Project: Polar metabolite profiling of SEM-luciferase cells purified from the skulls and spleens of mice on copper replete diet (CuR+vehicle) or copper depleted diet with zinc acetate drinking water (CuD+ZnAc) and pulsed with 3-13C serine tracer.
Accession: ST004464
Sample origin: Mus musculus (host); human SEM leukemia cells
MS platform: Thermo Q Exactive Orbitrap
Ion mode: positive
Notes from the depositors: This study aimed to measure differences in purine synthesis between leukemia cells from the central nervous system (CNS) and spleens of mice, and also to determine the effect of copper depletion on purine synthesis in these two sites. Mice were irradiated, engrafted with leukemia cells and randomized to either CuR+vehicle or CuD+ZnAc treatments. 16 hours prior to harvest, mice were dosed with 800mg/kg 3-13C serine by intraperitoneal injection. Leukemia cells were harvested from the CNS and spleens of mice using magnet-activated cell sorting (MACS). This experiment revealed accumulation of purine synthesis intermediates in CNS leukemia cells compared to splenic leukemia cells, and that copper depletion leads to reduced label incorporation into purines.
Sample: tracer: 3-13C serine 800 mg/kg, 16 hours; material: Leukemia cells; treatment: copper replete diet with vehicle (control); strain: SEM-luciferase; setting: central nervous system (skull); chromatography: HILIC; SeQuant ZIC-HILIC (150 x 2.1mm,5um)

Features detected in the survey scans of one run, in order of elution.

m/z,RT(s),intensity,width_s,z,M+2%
126.054,204,1.3e5,18,-,-
234.144,205,1.6e5,18,-,-
403.096,206,2.1e5,29,-,-
150.127,206,1.6e5,14,-,-
202.106,207,1.6e6,53,-,-
198.086,207,6.5e5,50,-,-
136.039,207,3.3e5,96,-,-
310.099,207,2.3e5,95,-,-
192.068,207,2.2e5,50,-,-
203.061,207,2.0e5,85,-,-
227.136,207,2.0e5,24,-,-
537.157,207,1.8e5,11,-,-
366.986,207,1.6e5,8,-,-
172.059,208,2.7e5,26,-,-
421.312,208,1.7e5,20,-,-
276.171,209,5.4e5,19,-,-
239.171,209,5.2e5,18,-,-
340.332,209,2.1e5,53,-,-
152.070,209,1.5e5,13,-,-
355.323,209,1.5e5,55,-,-
780.556,209,1.3e5,14,-,-
326.132,211,2.5e5,23,-,-
230.153,211,2.0e5,18,-,-
230.134,211,1.7e5,19,-,-
191.142,211,1.3e5,17,-,-
255.037,212,1.3e6,5,-,-
73.076,212,1.0e6,5,-,-
112.086,212,7.6e5,7,-,-
140.081,212,4.5e5,6,-,-
98.071,212,4.1e5,3,-,-
285.196,212,1.5e5,46,-,-
157.096,212,1.5e5,14,-,-
126.066,212,1.4e5,11,-,-
155.081,212,1.3e5,17,-,-
160.096,212,1.2e5,7,-,-
120.065,213,2.8e5,32,-,-
256.257,213,2.6e5,75,-,-
90.055,213,2.5e5,63,-,-
402.983,213,1.7e5,24,-,-
232.162,213,1.7e5,13,-,-
150.112,214,1.2e6,25,-,-
220.104,214,2.4e5,34,-,-
665.429,214,2.3e5,62,-,-
417.974,214,1.8e5,26,-,-
512.382,214,1.5e5,8,-,-
163.075,214,1.3e5,10,-,-
184.096,215,7.2e5,57,-,-
267.188,215,2.3e5,84,-,-
174.075,215,1.8e5,15,-,-
139.050,215,1.8e5,39,-,-
594.998,215,1.6e5,17,-,-
87.622,215,1.5e5,18,-,-
521.302,215,1.5e5,11,-,-
271.087,215,1.3e5,8,-,-
682.452,216,1.5e5,22,-,-
159.157,216,1.4e5,49,-,-
229.150,217,1.5e6,24,-,-
166.076,217,2.7e5,13,-,-
270.053,217,2.6e5,33,-,-
232.137,217,1.8e5,14,-,-
179.063,217,1.5e5,11,-,-
814.936,217,1.2e5,9,-,-
116.106,217,1.2e5,15,-,-
143.081,219,9.4e5,18,-,-
137.065,219,4.3e5,16,-,-
220.106,219,2.3e5,10,-,-
150.054,219,1.6e5,16,-,-
356.262,219,1.6e5,13,-,-
166.144,220,2.2e5,10,-,-
138.066,220,1.4e5,17,-,-
166.078,221,1.0e6,11,-,-
181.089,221,1.7e5,6,-,-
254.205,221,1.6e5,21,-,-
380.945,221,1.6e5,22,-,-
319.006,221,1.4e5,31,-,-
731.572,221,1.4e5,14,-,-
168.093,222,6.0e5,30,-,-
330.104,222,2.0e5,19,-,-
533.353,222,2.0e5,48,-,-
420.296,222,1.6e5,56,-,-
556.408,222,1.5e5,19,-,-
708.480,222,1.3e5,16,-,-
120.085,223,6.8e5,28,-,-
107.049,223,4.8e5,26,-,-
166.072,223,3.0e5,25,-,-
417.985,223,2.9e5,33,-,-
246.127,223,2.5e5,22,-,-
269.203,223,2.4e5,58,-,-
186.075,223,2.2e5,71,-,-
282.269,223,2.1e5,55,-,-
811.633,223,1.3e5,7,-,-
120.076,224,7.6e5,14,-,-
166.091,224,6.8e5,13,-,-
120.084,224,6.3e5,11,-,-
168.089,224,6.1e5,25,-,-
593.995,224,5.6e5,23,-,-
334.099,224,4.6e5,22,-,-
120.075,224,4.1e5,15,-,-
120.044,224,3.8e5,23,-,-
166.142,224,3.5e5,21,-,-
324.275,224,1.8e5,48,-,-
142.086,224,1.6e5,19,-,-
798.599,224,1.5e5,11,-,-
658.475,224,1.4e5,11,-,-
120.072,224,1.4e5,13,-,-
239.123,224,1.4e5,15,-,-
87.623,224,1.3e5,22,-,-
347.061,224,1.2e5,8,-,-
343.279,224,1.1e5,10,-,-
190.085,225,1.1e6,28,-,-
158.117,225,3.2e5,28,-,-
118.088,225,2.0e5,16,-,-
192.137,225,1.7e5,6,-,-
150.062,225,1.5e5,21,-,-
126.100,227,1.1e6,25,-,-
119.072,227,1.9e5,28,-,-
752.374,227,1.9e5,17,-,-
454.108,228,6.1e5,18,-,-
111.081,228,5.9e5,28,-,-
226.079,228,3.7e5,14,-,-
77.038,228,3.4e5,25,-,-
91.054,228,3.4e5,23,-,-
120.115,228,2.7e5,26,-,-
158.089,228,2.1e5,14,-,-
284.285,228,1.9e5,64,-,-
115.063,228,1.7e5,14,-,-
311.210,228,1.4e5,16,-,-
152.070,228,1.3e5,8,-,-
207.111,229,6.0e5,24,-,-
562.024,229,6.0e5,23,-,-
112.039,229,2.8e5,18,-,-
203.110,229,1.5e5,14,-,-
217.067,229,1.1e5,14,-,-
149.059,230,1.5e6,28,-,-
73.076,230,1.5e6,7,-,-
144.080,230,1.3e6,28,1,-
128.101,230,8.6e5,24,-,-
131.049,230,6.8e5,30,-,-
97.076,230,6.3e5,6,-,-
121.077,230,4.6e5,23,-,-
112.086,230,3.8e5,10,-,-
145.096,230,2.0e5,42,-,-
202.179,230,1.9e5,25,-,-
127.086,230,1.8e5,8,-,-
299.150,230,1.6e5,41,-,-
327.187,230,1.5e5,8,-,-
366.354,230,1.3e5,6,-,-
166.092,231,9.1e5,26,-,-
310.298,231,3.4e5,73,-,-
148.075,231,2.5e5,29,-,-
166.099,231,2.3e5,7,-,-
152.107,231,1.9e5,31,-,-
166.030,231,1.9e5,18,-,-
455.111,231,1.7e5,10,-,-
444.354,231,1.7e5,14,-,-
162.091,231,1.6e5,26,-,-
718.505,231,1.5e5,22,-,-
72.080,231,1.3e5,17,-,-
199.116,231,1.2e5,9,-,-
262.157,232,9.1e5,28,-,-
120.077,232,5.2e5,7,-,-
239.134,232,3.3e5,110,-,-
298.102,232,1.7e5,18,-,-
191.089,232,1.7e5,22,-,-
179.063,232,1.5e5,11,-,-
333.286,232,1.4e5,29,-,-
207.015,232,1.3e5,16,-,-
171.102,232,1.2e5,7,-,-
166.101,232,1.2e5,13,-,-
166.096,233,3.7e5,30,-,-
166.144,233,2.5e5,19,-,-
120.116,233,2.1e5,21,-,-
150.127,233,1.4e5,22,-,-
171.185,233,1.3e5,14,-,-
166.093,235,7.7e5,16,-,-
166.028,235,3.5e5,25,-,-
120.046,235,1.8e5,31,-,-
186.148,235,1.5e5,19,-,-
297.231,235,1.4e5,48,-,-
767.509,235,1.2e5,19,-,-
120.076,236,6.9e5,16,-,-
166.080,236,6.5e5,13,-,-
120.085,236,6.1e5,18,-,-
291.050,236,3.9e5,18,-,-
120.086,236,2.7e5,22,-,-
461.181,236,2.2e5,30,-,-
396.957,236,1.9e5,37,-,-
563.027,236,1.8e5,30,-,-
89.115,236,1.3e5,6,-,-
414.205,236,1.3e5,21,-,-
796.511,236,1.2e5,11,-,-
168.157,236,1.1e5,13,-,-
74.060,237,3.6e5,18,-,-
112.075,237,2.1e5,31,-,-
196.096,237,1.7e5,14,-,-
350.141,237,1.7e5,29,-,-
172.096,237,1.7e5,29,-,-
117.102,237,1.6e5,55,-,-
182.164,237,1.5e5,18,-,-
271.037,237,1.5e5,13,-,-
301.128,237,1.4e5,8,-,-
295.215,237,1.2e5,13,-,-
724.494,239,1.5e5,11,-,-
163.147,240,1.6e5,14,-,-
105.069,240,1.6e5,22,-,-
124.039,240,1.5e5,10,-,-
125.070,241,5.4e5,17,-,-
164.073,241,1.6e5,39,-,-
254.205,241,1.2e5,11,-,-
186.112,241,1.2e5,8,-,-
120.065,243,7.0e5,7,-,-
354.988,243,1.9e5,22,-,-
869.916,243,1.6e5,23,-,-
240.191,243,1.5e5,16,-,-
362.141,243,1.5e5,24,-,-
366.354,243,1.2e5,14,-,-
251.179,245,1.3e5,17,-,-
90.108,247,2.7e5,69,-,-
103.500,247,1.9e5,77,-,-
658.475,247,1.5e5,23,-,-
242.207,247,1.5e5,9,-,-
111.055,247,1.4e5,14,-,-
73.076,248,6.4e5,13,-,-
148.096,248,5.9e5,21,-,-
112.050,248,4.1e5,23,-,-
414.211,250,2.0e5,65,-,-
358.185,250,1.8e5,26,-,-
216.192,250,1.6e5,7,-,-
184.073,250,1.5e5,21,-,-
109.101,250,1.2e5,19,-,-
231.093,250,1.2e5,13,-,-
238.085,250,1.2e5,10,-,-
116.143,250,1.2e5,26,-,-
174.112,251,1.5e5,29,-,-
190.107,251,1.1e5,16,-,-
419.091,251,1.1e5,24,-,-
112.086,252,4.0e5,10,-,-
97.076,252,2.4e5,14,-,-
155.081,252,1.3e5,7,-,-
132.096,253,4.8e5,9,-,-
473.980,253,1.6e5,9,-,-
271.087,253,1.3e5,18,-,-
706.557,253,1.2e5,22,-,-
173.131,253,1.2e5,7,-,-
204.106,254,4.1e5,22,-,-
142.062,254,2.4e5,11,-,-
171.185,254,2.3e5,14,-,-
113.070,254,1.6e5,9,-,-
295.142,254,1.6e5,24,-,-
414.020,255,3.0e5,76,-,-
219.054,255,1.7e5,34,-,-
297.123,255,1.5e5,42,-,-
200.127,255,1.1e5,10,-,-
88.112,256,1.4e6,19,-,-
413.954,256,9.1e5,79,-,-
413.960,256,8.7e5,73,-,-
89.997,256,8.6e5,72,-,-
85.028,256,7.5e5,11,-,-
89.995,256,7.5e5,72,-,-
204.134,256,5.0e5,23,-,-
413.946,256,3.2e5,70,-,-
413.938,256,1.9e5,9,-,-
162.112,256,1.9e5,25,-,-
90.106,256,1.8e5,37,-,-
413.761,256,1.6e5,36,-,-
516.268,256,1.5e5,25,-,-
139.052,256,1.5e5,11,-,-
807.541,256,1.5e5,15,-,-
168.157,256,1.3e5,17,-,-
707.507,256,1.3e5,9,-,-
484.224,256,1.1e5,8,-,-
816.610,258,1.5e5,14,-,-
355.324,258,1.3e5,8,-,-
271.067,258,1.3e5,25,-,-
126.054,259,1.2e5,6,-,-
205.119,260,6.3e5,23,-,-
204.201,260,3.1e5,17,-,-
158.190,260,2.6e5,30,-,-
337.315,260,2.1e5,80,-,-
132.143,260,1.9e5,18,-,-
222.119,260,1.5e5,8,-,-
461.181,260,1.3e5,6,-,-
378.150,260,1.2e5,9,-,-
87.623,260,1.2e5,17,-,-
146.980,261,1.3e6,101,-,-
173.091,261,7.1e5,25,-,-
171.076,261,5.9e5,49,-,-
173.128,261,5.4e5,25,-,-
772.553,261,1.8e5,21,-,-
395.973,261,1.8e5,28,-,-
210.183,261,1.5e5,9,-,-
472.246,261,1.5e5,15,-,-
533.354,261,1.4e5,16,-,-
188.127,261,1.4e5,9,-,-
144.101,262,1.3e6,30,-,-
141.065,262,5.5e5,15,-,-
202.070,262,4.8e5,16,-,-
144.065,262,3.7e5,19,-,-
154.049,262,2.5e5,44,-,-
152.070,262,2.0e5,26,-,-
396.957,262,1.9e5,28,-,-
652.377,262,1.8e5,18,-,-
324.275,262,1.4e5,7,-,-
234.144,262,1.2e5,18,-,-
209.090,263,1.0e6,21,-,-
150.058,263,4.1e5,13,-,-
133.098,263,3.8e5,30,-,-
102.091,263,2.9e5,21,-,-
311.173,263,2.0e5,25,-,-
90.217,263,1.3e5,53,-,-
124.039,263,1.3e5,16,-,-
204.129,264,9.2e5,26,-,-
204.100,264,2.1e5,18,-,-
159.157,264,1.6e5,21,-,-
186.148,264,1.2e5,11,-,-
73.076,266,3.5e5,9,-,-
204.141,266,2.7e5,13,-,-
380.945,266,2.6e5,32,-,-
417.974,266,2.6e5,25,-,-
138.121,266,2.2e5,26,-,-
407.162,266,1.9e5,9,-,-
336.009,266,1.8e5,83,-,-
194.117,266,1.7e5,16,-,-
132.110,266,1.6e5,18,-,-
129.104,267,1.5e6,5,-,-
87.099,267,1.3e6,37,-,-
132.107,267,7.0e5,36,-,-
204.108,267,5.4e5,18,-,-
213.121,267,3.7e5,37,-,-
204.041,267,3.1e5,23,-,-
132.095,267,2.7e5,25,-,-
156.065,267,2.4e5,29,-,-
182.080,267,2.4e5,26,-,-
132.142,267,2.2e5,25,-,-
97.076,267,1.6e5,5,-,-
230.170,267,1.4e5,29,-,-
192.086,268,7.6e5,16,-,-
398.955,268,6.1e5,9,-,-
201.051,268,5.8e5,10,-,-
271.030,268,5.1e5,14,-,-
114.054,268,3.7e5,7,-,-
145.049,268,3.7e5,28,-,-
204.198,268,3.5e5,21,-,-
204.137,268,3.2e5,18,-,-
354.970,268,2.2e5,29,-,-
266.080,268,2.2e5,16,-,-
165.017,268,2.2e5,5,-,-
794.516,268,2.0e5,13,-,-
384.291,268,1.8e5,10,-,-
111.080,268,1.5e5,15,-,-
90.066,268,1.4e5,7,-,-
228.095,269,1.2e6,10,-,-
817.902,269,1.0e6,31,1,-
420.127,269,4.5e5,8,-,-
192.065,269,3.5e5,19,-,-
201.086,269,2.4e5,10,-,-
696.987,269,2.4e5,13,-,-
330.046,269,2.4e5,10,-,-
132.065,269,2.0e5,31,-,-
543.998,269,1.9e5,16,-,-
202.118,269,1.8e5,19,-,-
136.075,269,1.7e5,24,-,-
186.112,269,1.5e5,21,-,-
86.060,269,1.3e5,10,-,-
528.040,270,1.6e6,24,1,-
337.017,270,1.4e6,18,1,-
130.086,270,7.9e5,32,-,-
830.876,270,7.1e5,26,1,-
85.028,270,6.5e5,11,-,-
132.097,270,6.4e5,24,-,-
161.037,270,3.9e5,32,-,-
319.007,270,3.6e5,14,-,-
350.994,270,2.5e5,23,-,-
210.093,270,2.2e5,13,-,-
186.075,270,2.0e5,18,-,-
117.102,270,2.0e5,16,-,-
869.915,270,1.9e5,5,-,-
119.085,270,1.8e5,6,-,-
284.089,270,1.7e5,13,-,-
421.312,270,1.7e5,19,-,-
179.063,270,1.6e5,24,-,-
770.533,270,1.5e5,25,-,-
248.143,271,1.3e6,18,-,-
231.093,271,3.1e5,33,-,-
203.102,271,3.1e5,19,-,-
217.094,271,2.9e5,13,-,-
228.228,271,1.7e5,9,-,-
109.101,271,1.6e5,16,-,-
138.091,271,1.6e5,16,-,-
648.346,271,1.5e5,24,-,-
251.179,271,1.5e5,21,-,-
254.102,272,2.6e5,57,-,-
280.153,272,2.5e5,44,-,-
267.076,272,2.4e5,37,-,-
221.089,272,2.2e5,14,-,-
535.057,272,1.7e5,18,-,-
119.083,274,1.6e6,8,-,-
98.071,274,1.5e6,8,-,-
118.119,274,1.3e6,6,-,-
413.119,274,3.4e5,27,-,-
